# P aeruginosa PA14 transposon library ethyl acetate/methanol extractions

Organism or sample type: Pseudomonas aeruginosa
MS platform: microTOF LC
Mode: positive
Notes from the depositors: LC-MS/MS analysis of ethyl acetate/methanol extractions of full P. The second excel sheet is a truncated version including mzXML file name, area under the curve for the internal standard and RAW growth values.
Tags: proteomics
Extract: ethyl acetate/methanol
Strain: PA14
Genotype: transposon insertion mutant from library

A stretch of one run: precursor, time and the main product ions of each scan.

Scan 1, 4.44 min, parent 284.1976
>50% | 159.068
20-50% | 160.072 198.088
5-20% | 158.057 172.073 173.082 175.062 184.076 185.081 186.078

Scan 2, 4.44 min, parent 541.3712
>50% | 270.186 272.201
5-20% | 271.188 273.205

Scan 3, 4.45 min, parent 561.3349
>50% | 272.202
20-50% | 273.212 288.200
5-20% | 262.971 263.137 289.194 294.185 310.187 446.188
<5% | 292.177

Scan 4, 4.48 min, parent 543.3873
>50% | 272.201
20-50% | 270.186
5-20% | 184.081 246.053 255.235 273.206 274.206 288.193 369.011 429.385

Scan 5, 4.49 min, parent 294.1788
>50% | 159.067 172.074
20-50% | 98.971 130.065 158.058 184.073 196.072 210.092 224.103
5-20% | 183.068

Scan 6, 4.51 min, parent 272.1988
>50% | 272.200
20-50% | 159.067 270.186
5-20% | 172.075 175.063 184.075 185.080 186.087
<5% | 160.070 173.081

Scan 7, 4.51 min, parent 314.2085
>50% | 314.209
20-50% | 159.067 172.077 188.073
5-20% | 120.045 158.059 162.053 176.071 184.076 198.092

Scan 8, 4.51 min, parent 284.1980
>50% | 159.065 175.063 186.058 284.201
20-50% | 146.059 172.074 184.076 185.085
5-20% | 174.057 202.084

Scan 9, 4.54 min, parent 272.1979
>50% | 272.201
20-50% | 159.067 172.074 184.075 270.185
5-20% | 160.070 173.082 175.063 185.081 186.084

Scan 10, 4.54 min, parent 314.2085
>50% | 314.211
20-50% | 159.067 172.076 184.074
5-20% | 160.072 176.072 188.067 212.105 216.100 296.202

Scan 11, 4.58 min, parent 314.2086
>50% | 159.068 172.074
20-50% | 158.056 160.070 162.055 174.055 175.063 184.075 196.071 245.109

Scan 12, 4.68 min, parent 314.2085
>50% | 314.212
20-50% | 159.067 172.074 175.060 184.075
5-20% | 160.072 162.056 188.070 216.102 245.104

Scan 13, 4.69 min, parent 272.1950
>50% | 159.066 272.198
20-50% | 172.077 175.059 184.077 270.187
5-20% | 158.057 185.082 186.070 188.073

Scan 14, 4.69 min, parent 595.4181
>50% | 298.217
5-20% | 227.096 252.098 272.041 296.202 299.214 300.217
<5% | 245.034 269.099 543.287

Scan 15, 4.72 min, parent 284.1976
>50% | 186.055 284.200
20-50% | 159.066 175.062 184.072
5-20% | 146.059 172.076 185.082 188.071 201.079

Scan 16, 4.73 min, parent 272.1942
>50% | 159.063 172.079 175.062 270.189
20-50% | 147.073 174.053 184.074 185.081 186.085
5-20% | 173.080

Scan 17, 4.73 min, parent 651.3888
>50% | 153.127 171.137
20-50% | 135.116
5-20% | 97.066 111.117 136.118 153.053 189.148 239.092 275.120

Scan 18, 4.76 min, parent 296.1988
>50% | 159.067 172.076 296.201
20-50% | 184.073
5-20% | 173.080 183.067 185.083 196.080 198.091 210.091

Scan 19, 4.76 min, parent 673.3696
>50% | 315.104 381.261 673.372
20-50% | 185.007 211.132 382.269 527.324
5-20% | 357.182 409.112 475.216

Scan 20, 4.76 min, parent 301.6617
>50% | 159.070 172.079 173.079 175.062 299.220
20-50% | 160.069 186.086 298.214
5-20% | 188.070 200.083

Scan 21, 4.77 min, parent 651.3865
>50% | 153.128 171.137
5-20% | 129.059 135.113 147.059 154.129 172.142 189.148 190.149 257.105

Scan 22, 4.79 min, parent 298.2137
>50% | 159.068 298.216
20-50% | 172.076 184.076
5-20% | 173.083 175.061 185.081 186.088 210.092 296.199

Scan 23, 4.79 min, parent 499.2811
>50% | 183.100 329.154 353.230 499.286
5-20% | 265.136 354.237 379.120 387.205 407.431 416.057

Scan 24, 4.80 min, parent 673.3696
>50% | 381.258 673.377
20-50% | 315.102 503.252 527.310
5-20% | 189.149 231.080 316.111 377.150 382.277

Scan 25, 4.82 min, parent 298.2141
>50% | 298.217
20-50% | 159.068 184.076
5-20% | 160.075 172.076 185.081 186.090 198.090
<5% | 210.089 296.199

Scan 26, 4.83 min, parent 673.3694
>50% | 315.106 381.261 673.377
20-50% | 382.262
5-20% | 333.115 349.966 357.195 399.263 527.319 537.213

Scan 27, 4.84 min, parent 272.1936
>50% | 272.197
20-50% | 159.068 175.060 188.071 270.185
5-20% | 93.051 147.066 168.074 184.074 185.085

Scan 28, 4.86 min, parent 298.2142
>50% | 298.217
20-50% | 159.067 172.075 184.075 185.082
5-20% | 168.080 186.088 198.089 296.202
<5% | 173.080

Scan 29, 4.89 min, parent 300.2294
>50% | 298.217 300.233
20-50% | 159.069 172.076 184.075
5-20% | 173.081 185.083
<5% | 160.070 168.081 186.090

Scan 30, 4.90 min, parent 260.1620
>50% | 175.063 260.163
5-20% | 146.063 147.069 188.067 202.092
<5% | 176.061 198.241 215.950 258.156
